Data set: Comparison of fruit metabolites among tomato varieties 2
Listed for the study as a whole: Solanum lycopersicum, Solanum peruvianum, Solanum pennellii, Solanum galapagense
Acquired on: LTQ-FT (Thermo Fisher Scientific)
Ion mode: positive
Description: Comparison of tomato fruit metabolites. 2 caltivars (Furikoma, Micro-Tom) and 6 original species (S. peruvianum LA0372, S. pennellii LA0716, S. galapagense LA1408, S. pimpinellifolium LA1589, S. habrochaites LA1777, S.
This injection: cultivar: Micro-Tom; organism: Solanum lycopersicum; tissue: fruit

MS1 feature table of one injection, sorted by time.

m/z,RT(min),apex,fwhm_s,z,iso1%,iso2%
235.181,11.45,1.5e5,7,1,17,-
223.108,11.45,1.0e5,15,1,12,-
364.065,11.48,1.1e5,9,-,-,-
223.108,11.54,1.2e5,14,-,-,-
173.128,11.54,1.1e5,12,-,-,-
235.181,11.60,1.5e5,7,-,-,-
182.081,11.60,1.5e5,24,1,10,-
235.180,11.63,1.7e5,10,-,-,-
245.077,11.71,2.3e5,7,1,8,-
235.180,11.71,1.8e5,21,-,-,-
286.103,11.74,3.4e5,7,-,-,-
173.128,11.87,5.5e5,9,1,9,-
319.149,11.87,1.2e5,11,-,-,-
284.099,11.90,8.3e4,16,-,-,-
223.107,11.98,2.2e5,7,1,11,-
284.098,11.98,9.5e4,5,-,-,-
369.128,12.01,1.6e5,5,1,34,-
182.081,12.04,9.5e5,8,1,9,-
223.107,12.04,8.5e5,8,1,3,-
224.111,12.04,9.4e4,7,-,-,-
369.128,12.06,3.8e5,5,1,14,-
268.103,12.09,1.8e5,7,-,-,-
235.180,12.09,1.7e5,10,-,-,-
455.151,12.15,7.9e4,6,-,-,-
268.103,12.17,2.8e6,6,1,10,-
173.129,12.17,3.6e5,6,-,-,-
339.155,12.17,7.1e4,6,-,-,-
173.128,12.25,6.6e5,9,1,10,-
132.102,12.25,7.5e4,9,-,-,-
284.098,12.28,2.0e5,22,-,-,-
235.180,12.36,1.6e5,8,-,-,-
284.098,12.46,2.4e6,6,1,3,1
567.190,12.46,2.5e5,6,-,-,-
285.102,12.46,2.5e5,6,1,7,-
235.180,12.46,2.0e5,24,1,14,-
380.032,12.60,9.0e4,16,-,-,-
811.416,12.76,9.0e4,430,-,-,-
235.180,12.79,2.2e5,18,-,-,-
538.127,12.90,7.8e4,8,1,24,-
376.039,12.93,3.0e5,7,-,-,-
278.095,12.93,9.3e4,15,1,15,-
277.092,12.96,1.0e6,8,1,10,1
294.118,12.96,1.6e5,8,1,11,-
553.176,12.96,9.9e4,7,-,-,-
380.033,12.96,7.6e4,12,1,20,14
277.093,13.04,1.5e5,12,-,-,-
380.033,13.07,8.0e4,7,1,19,13
235.180,13.10,2.3e5,22,-,-,-
810.915,13.13,1.9e5,434,-,-,-
342.141,13.16,9.1e4,8,-,-,-
409.134,13.27,1.9e5,9,1,15,-
235.181,13.41,2.1e5,8,-,-,-
380.032,13.41,1.0e5,25,-,-,-
235.180,13.49,2.4e5,12,-,-,-
177.102,13.52,7.9e4,11,-,-,-
218.129,13.54,1.1e5,7,-,-,-
218.129,13.57,1.3e5,7,-,-,-
631.198,13.63,1.1e5,9,1,26,-
235.180,13.71,2.4e5,13,1,12,-
235.180,13.90,2.5e5,35,-,-,-
235.181,14.01,2.3e5,11,1,14,-
166.086,14.15,3.3e5,7,-,-,-
166.086,14.21,1.2e6,5,1,11,-
547.248,14.21,2.7e5,7,-,-,-
207.112,14.23,2.2e6,9,1,13,-
166.087,14.26,1.7e5,7,-,-,-
414.284,14.26,8.0e4,10,-,-,-
518.221,14.26,7.9e4,7,-,-,-
207.113,14.29,1.6e6,7,1,7,-
207.113,14.32,9.2e5,7,1,13,-
609.280,14.32,4.5e5,641,1,36,-
524.181,14.32,9.0e4,7,-,-,-
359.103,14.37,1.3e5,8,-,-,-
266.162,14.48,3.5e5,6,2,24,-
531.317,14.48,7.1e4,6,1,33,-
235.181,14.53,2.5e5,6,-,-,-
380.032,14.72,9.7e4,84,-,-,-
718.200,14.86,7.5e4,9,-,-,-
295.139,14.86,7.4e4,9,-,-,-
291.107,15.01,1.1e5,5,-,-,-
631.198,15.03,9.2e4,7,1,23,-
718.201,15.06,1.2e5,7,1,28,-
235.181,15.12,2.6e5,9,-,-,-
525.145,15.12,1.7e5,9,1,20,-
235.180,15.25,2.8e5,51,-,-,-
810.414,15.28,2.3e5,554,-,-,-
380.032,15.28,1.0e5,32,1,15,10
609.270,15.28,7.0e4,184,-,-,-
235.180,15.37,2.5e5,11,-,-,-
267.170,15.42,2.4e5,8,1,15,-
376.038,15.56,3.4e5,212,-,-,-
378.035,15.56,3.3e5,616,1,17,-
380.032,15.65,9.8e4,41,1,18,-
363.092,15.68,3.8e5,10,1,15,-
235.181,15.73,2.5e5,7,-,-,-
904.264,15.79,1.1e5,7,1,36,-
265.154,15.79,9.1e4,5,-,-,-
265.155,15.82,1.0e5,6,-,-,-
235.180,15.91,2.8e5,35,1,15,-
293.149,15.91,8.7e4,7,-,-,-
193.134,15.94,9.4e4,9,-,-,-
493.155,15.97,1.0e5,7,1,18,-
380.033,15.97,1.0e5,13,-,-,-
235.180,16.16,2.6e5,26,1,16,-
517.155,16.16,7.5e4,10,-,-,-
688.190,16.26,1.4e5,8,-,-,-
380.032,16.32,1.0e5,52,1,16,-
205.097,16.38,1.8e6,5,1,16,-
549.207,16.40,1.6e5,8,-,-,-
547.192,16.40,8.6e4,10,-,-,-
205.097,16.43,2.5e6,7,1,11,-
246.123,16.43,1.3e6,8,1,13,-
323.160,16.43,1.2e5,10,-,-,-
605.204,16.43,9.1e4,7,-,-,-
977.303,16.46,4.6e5,7,1,45,-
649.296,16.46,4.5e5,7,1,31,-
773.213,16.49,1.1e6,7,1,34,9
246.124,16.49,3.5e5,7,-,-,-
445.207,16.49,1.9e5,7,-,-,-
235.180,16.52,2.6e5,11,1,14,-
688.190,16.55,9.8e4,7,1,27,-
235.180,16.67,2.7e5,12,1,15,-
207.149,16.67,1.3e5,9,1,12,-
331.102,16.76,8.0e4,9,-,-,-
343.102,16.79,1.8e5,9,1,14,-
874.254,16.94,1.5e5,9,1,34,-
380.032,17.06,9.0e4,16,-,-,-
597.181,17.09,6.1e5,9,1,26,5
376.038,17.09,3.2e5,41,-,-,-
556.148,17.14,6.4e5,7,1,26,4
556.140,17.14,1.1e5,7,1,23,24
235.180,17.17,2.9e5,54,-,-,-
757.218,17.20,1.1e6,7,1,34,9
376.038,17.20,3.1e5,18,-,-,-
597.181,17.29,1.5e5,9,1,28,-
435.129,17.29,7.2e4,7,-,-,-
343.102,17.32,2.1e5,15,1,14,-
549.254,17.32,1.9e5,9,1,21,-
742.213,17.42,1.5e5,9,1,32,-
761.251,17.45,2.1e5,7,1,29,-
487.208,17.48,1.1e5,7,-,-,-
578.228,17.48,8.7e4,9,-,-,-
202.134,17.48,8.7e4,5,-,-,-
327.108,17.51,1.9e5,9,1,15,-
344.134,17.51,1.8e5,9,-,-,-
597.182,17.51,1.7e5,7,1,28,-
435.129,17.51,7.1e4,7,-,-,-
377.108,17.54,1.4e5,11,1,16,-
378.035,17.57,3.3e5,7,-,-,-
487.193,17.57,1.3e5,7,-,-,-
742.214,17.59,3.2e5,7,1,33,-
376.038,17.62,3.3e5,34,-,-,-
772.452,17.68,1.0e6,9,1,41,9
614.804,17.68,1.0e6,9,2,63,-
1228.609,17.68,6.8e5,6,1,82,16
819.741,17.68,2.0e5,6,-,-,-
623.318,17.68,1.4e5,9,2,53,-
457.157,17.68,1.3e5,9,-,-,-
533.777,17.68,1.3e5,9,-,-,-
614.791,17.72,1.1e5,9,2,53,-
772.432,17.72,7.7e4,9,-,-,-
355.102,17.84,3.1e5,11,1,14,-
685.191,17.90,1.1e5,9,-,-,-
525.218,18.02,8.4e4,8,-,-,-
378.035,18.15,3.2e5,44,1,2,30
376.038,18.33,3.5e5,29,-,-,-
716.835,18.33,1.0e5,6,2,74,-
976.515,18.33,8.7e4,6,1,50,-
378.035,18.40,3.3e5,39,1,15,-
235.181,18.40,3.2e5,71,1,14,-
772.454,18.40,2.7e5,13,1,35,-
704.840,18.40,1.5e5,6,-,-,-
952.521,18.40,8.6e4,8,-,-,-
1228.616,18.40,8.5e4,11,-,-,-
635.810,18.43,8.6e5,8,2,66,-
814.465,18.43,8.0e5,8,1,48,-
614.805,18.46,2.7e5,13,2,74,-
457.158,18.46,1.5e5,13,1,18,-
623.810,18.50,1.1e6,7,2,59,-
790.463,18.50,9.0e5,9,1,40,8
609.287,18.50,2.3e5,13,1,36,-
632.324,18.50,1.7e5,7,2,62,-
628.409,18.50,1.3e5,7,-,-,-
142.098,18.50,7.8e4,13,-,-,-
542.783,18.54,1.1e5,9,2,65,-
623.797,18.54,9.0e4,9,2,46,-
387.201,18.64,3.1e5,10,-,-,-
615.193,18.71,1.2e5,8,-,-,-
597.182,18.74,8.3e4,14,1,25,-
376.039,18.85,3.4e5,31,-,-,-
609.282,18.85,3.3e5,58,1,35,-
235.181,18.95,3.2e5,30,-,-,-
353.145,18.95,9.3e4,6,-,-,-
695.367,19.01,4.8e5,8,1,34,-
743.204,19.04,2.5e6,8,1,36,9
635.810,19.07,1.4e5,12,2,58,-
235.181,19.14,3.3e5,18,1,14,-
814.463,19.14,1.3e5,14,1,48,-
716.836,19.17,6.0e5,8,2,70,-
976.515,19.17,5.4e5,8,1,45,14
